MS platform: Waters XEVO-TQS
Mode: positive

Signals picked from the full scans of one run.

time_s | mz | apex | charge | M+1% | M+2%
576 | 268.676 | 3.4e6 | - | - | -
577 | 184.021 | 4.8e6 | - | - | -
577 | 254.013 | 3.7e6 | - | - | -
577 | 199.390 | 3.1e6 | - | - | -
577 | 199.966 | 3.0e6 | - | - | -
578 | 251.003 | 4.1e6 | - | - | -
578 | 254.333 | 3.2e6 | - | - | -
578 | 253.052 | 3.1e6 | - | - | -
579 | 118.508 | 3.5e6 | - | - | -
579 | 122.030 | 3.4e6 | - | - | -
580 | 122.158 | 4.0e6 | - | - | -
580 | 246.585 | 3.6e6 | - | - | -
581 | 152.770 | 3.3e6 | - | - | -
582 | 152.834 | 4.0e6 | - | - | -
582 | 268.548 | 3.9e6 | - | - | -
582 | 153.282 | 3.3e6 | - | - | -
582 | 134.006 | 3.2e6 | - | - | -
582 | 167.371 | 2.9e6 | - | - | -
583 | 181.523 | 4.5e6 | - | - | -
583 | 268.612 | 3.3e6 | - | - | -
584 | 158.277 | 4.8e6 | - | - | -
584 | 134.134 | 3.2e6 | - | - | -
584 | 143.228 | 3.0e6 | - | - | -
584 | 226.734 | 2.9e6 | - | - | -
585 | 148.735 | 3.9e6 | - | - | -
585 | 247.353 | 3.7e6 | - | - | -
585 | 140.922 | 3.3e6 | - | - | -
585 | 73.998 | 3.1e6 | - | - | -
586 | 219.113 | 3.8e6 | - | - | -
586 | 246.649 | 3.3e6 | - | - | -
586 | 140.986 | 3.2e6 | - | - | -
587 | 160.839 | 4.0e6 | - | - | -
587 | 219.241 | 3.3e6 | - | - | -
588 | 199.774 | 3.9e6 | - | - | -
588 | 216.872 | 3.0e6 | - | - | -
590 | 161.095 | 2.7e6 | - | - | -
591 | 176.849 | 3.6e6 | - | - | -
591 | 197.981 | 3.0e6 | - | - | -
591 | 170.829 | 2.9e6 | - | - | -
592 | 121.710 | 3.3e6 | - | - | -
592 | 134.198 | 3.3e6 | - | - | -
593 | 149.504 | 3.2e6 | - | - | -
593 | 133.750 | 3.0e6 | - | - | -
597 | 145.341 | 2.7e6 | - | - | -
